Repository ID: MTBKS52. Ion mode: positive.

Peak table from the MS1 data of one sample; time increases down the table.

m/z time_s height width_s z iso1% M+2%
565.549 1007 3.6e1 9 - - -
621.436 1007 3.4e1 12 - - -
510.499 1007 2.9e1 9 - - -
362.919 1007 2.5e1 5 - - -
535.495 1007 2.4e1 5 - - -
655.577 1007 2.1e1 9 - - -
609.478 1007 1.5e1 6 - - -
724.657 1007 1.4e1 5 - - -
616.573 1007 5.0e1 21 - - -
688.667 1007 4.1e1 21 - - -
633.598 1007 3.5e1 9 - - -
539.531 1007 2.8e1 6 - - -
149.024 1007 2.8e1 8 - - -
611.633 1007 2.6e1 7 - - -
471.327 1007 2.6e1 4 - - -
693.695 1007 2.1e1 5 - - -
508.919 1007 1.0e1 4 - - -
588.550 1008 4.5e1 6 - - -
631.596 1008 3.2e1 5 - - -
639.656 1008 2.6e1 8 - - -
520.481 1008 2.5e1 5 - - -
525.510 1008 2.3e1 6 - - -
541.548 1008 1.9e1 8 - - -
642.593 1008 2.9e1 5 - - -
629.568 1008 2.9e1 10 - - -
691.652 1008 2.8e1 3 - - -
469.919 1008 2.6e1 8 - - -
733.741 1008 1.8e1 4 - - -
630.585 1009 4.7e1 6 - - -
690.682 1009 3.2e1 4 - - -
686.651 1009 3.1e1 20 - - -
146.981 1009 2.6e1 6 - - -
670.636 1009 2.5e1 5 - - -
533.476 1009 2.3e1 2 - - -
442.311 1009 1.3e1 8 - - -
662.657 1009 5.4e1 2 - - -
632.604 1009 5.3e1 5 - - -
607.590 1009 4.7e1 9 - - -
692.680 1009 3.6e1 6 - - -
615.545 1009 3.2e1 10 - - -
643.596 1009 2.5e1 3 - - -
401.941 1009 2.4e1 9 - - -
575.413 1009 1.5e1 5 - - -
574.534 1010 4.4e1 14 - - -
567.568 1010 3.8e1 12 - - -
544.488 1010 1.6e1 6 - - -
124.088 1010 1.5e1 5 - - -
538.533 1010 5.4e1 9 - - -
550.533 1010 5.2e1 8 - - -
602.552 1010 5.0e1 7 1 63 -
536.516 1010 4.4e1 16 - - -
569.572 1010 2.6e1 6 - - -
512.509 1010 2.4e1 8 - - -
508.478 1010 2.4e1 5 - - -
571.487 1010 1.9e1 6 - - -
501.341 1010 1.4e1 3 - - -
804.540 1010 1.1e1 5 - - -
577.547 1011 3.7e1 10 - - -
656.607 1011 3.1e1 9 - - -
731.715 1011 1.6e1 5 - - -
663.650 1011 4.1e1 11 - - -
651.656 1011 3.1e1 7 - - -
698.646 1011 2.3e1 5 - - -
494.460 1011 2.1e1 9 - - -
585.510 1011 1.8e1 5 - - -
537.917 1011 1.6e1 5 - - -
273.167 1012 4.6e1 31 - - -
631.585 1012 4.1e1 2 - - -
583.598 1012 2.8e1 3 - - -
385.288 1012 1.4e1 5 - - -
257.131 1012 1.3e1 5 - - -
543.452 1012 1.2e1 5 - - -
674.647 1012 4.5e1 13 - - -
441.300 1012 4.5e1 5 - - -
614.559 1012 4.0e1 12 - - -
588.543 1012 3.9e1 4 - - -
136.024 1012 1.6e1 13 - - -
365.889 1012 1.6e1 7 - - -
468.456 1012 1.0e1 2 - - -
537.509 1013 2.7e1 7 - - -
693.695 1013 2.3e1 5 - - -
627.549 1013 2.3e1 5 - - -
721.571 1013 2.1e1 6 - - -
527.535 1013 1.4e1 6 - - -
331.205 1013 9.1e0 4 - - -
652.660 1013 4.2e1 4 - - -
644.600 1013 4.1e1 3 - - -
690.673 1013 3.9e1 4 - - -
666.679 1013 3.7e1 4 - - -
565.551 1013 3.5e1 8 - - -
510.508 1013 3.0e1 4 - - -
575.527 1013 2.8e1 7 - - -
539.527 1013 2.6e1 12 - - -
728.693 1013 2.2e1 4 - - -
551.181 1013 2.1e1 4 - - -
710.682 1013 2.1e1 4 - - -
217.107 1013 2.1e1 12 - - -
480.446 1013 1.5e1 4 - - -
236.981 1013 1.4e1 4 - - -
630.589 1014 5.1e1 3 - - -
427.282 1014 4.3e1 16 - - -
649.644 1014 3.4e1 12 - - -
673.620 1014 2.5e1 5 - - -
564.193 1014 2.4e1 4 - - -
657.595 1014 2.1e1 5 - - -
552.537 1014 5.4e1 5 1 47 -
534.493 1014 3.7e1 4 - - -
560.512 1014 3.6e1 10 - - -
642.595 1014 3.5e1 4 - - -
229.142 1014 3.3e1 6 - - -
732.714 1014 3.1e1 8 - - -
640.573 1014 2.8e1 10 - - -
694.714 1014 2.3e1 5 - - -
544.114 1014 2.3e1 6 - - -
611.510 1014 1.9e1 6 - - -
197.979 1014 1.7e1 7 - - -
538.525 1015 5.4e1 4 - - -
593.572 1015 4.5e1 8 - - -
603.547 1015 4.4e1 5 - - -
679.688 1015 3.2e1 5 - - -
659.617 1015 3.0e1 15 - - -
689.668 1015 2.4e1 9 - - -
593.398 1015 2.1e1 5 - - -
519.147 1015 1.3e1 4 - - -
421.340 1015 1.2e1 5 - - -
761.721 1015 1.1e1 4 - - -
676.673 1015 5.0e1 3 - - -
607.579 1015 4.5e1 4 - - -
536.506 1015 4.0e1 3 - - -
597.617 1015 2.6e1 6 - - -
547.508 1015 1.9e1 4 - - -
521.485 1015 1.8e1 7 - - -
103.959 1015 1.4e1 5 - - -
304.977 1016 3.2e1 10 - - -
550.177 1016 3.0e1 3 - - -
584.608 1016 2.9e1 7 - - -
643.586 1016 2.2e1 4 - - -
102.091 1016 2.1e1 8 - - -
623.620 1016 3.9e1 6 - - -
577.538 1016 3.6e1 6 - - -
601.539 1016 3.3e1 8 - - -
559.492 1016 2.8e1 4 - - -
670.615 1016 2.5e1 6 - - -
549.521 1016 2.4e1 3 - - -
687.657 1016 1.9e1 3 - - -
537.902 1016 1.6e1 5 - - -
186.151 1016 1.5e1 6 - - -
173.077 1016 9.7e0 4 - - -
593.581 1017 4.7e1 5 - - -
588.538 1017 4.4e1 5 - - -
704.677 1017 4.4e1 6 - - -
672.632 1017 3.9e1 18 - - -
524.508 1017 3.7e1 10 - - -
469.931 1017 3.5e1 8 - - -
563.531 1017 3.2e1 9 - - -
640.672 1017 3.1e1 6 - - -
569.564 1017 2.9e1 4 - - -
756.718 1017 1.8e1 6 1 50 -
726.660 1017 1.6e1 4 - - -
124.085 1017 1.6e1 6 - - -
490.432 1017 1.0e1 4 - - -
617.570 1017 4.5e1 11 - - -
591.564 1017 3.7e1 3 - - -
682.635 1017 3.4e1 5 - - -
702.681 1017 3.0e1 3 - - -
555.561 1017 2.9e1 8 - - -
625.649 1017 2.5e1 6 - - -
498.505 1017 2.3e1 5 - - -
506.464 1017 2.3e1 7 - - -
533.480 1017 2.0e1 4 - - -
301.153 1017 1.8e1 3 - - -
111.019 1017 1.0e1 5 - - -
630.586 1018 5.1e1 4 - - -
553.551 1018 3.5e1 10 - - -
657.609 1018 2.6e1 13 - - -
745.778 1018 1.0e1 3 - - -
603.554 1018 3.7e1 4 - - -
399.303 1018 2.9e1 7 - - -
532.484 1018 2.6e1 6 - - -
560.515 1019 3.1e1 6 - - -
487.352 1019 2.8e1 6 - - -
217.102 1019 2.5e1 6 - - -
703.678 1019 2.4e1 4 - - -
573.510 1019 2.2e1 7 - - -
518.469 1019 2.0e1 6 - - -
537.913 1019 1.8e1 7 - - -
158.966 1019 5.4e1 5 - - -
538.534 1019 5.2e1 4 - - -
647.619 1019 4.3e1 5 - - -
704.695 1019 4.2e1 3 - - -
627.570 1019 2.9e1 6 - - -
523.496 1019 2.2e1 8 - - -
326.874 1019 1.8e1 3 - - -
683.652 1019 1.6e1 5 - - -
602.550 1020 4.6e1 8 - - -
146.982 1020 2.7e1 9 - - -
496.474 1020 2.6e1 7 - - -
365.883 1020 1.2e1 4 - - -
645.594 1020 3.4e1 6 - - -
510.495 1020 3.2e1 6 - - -
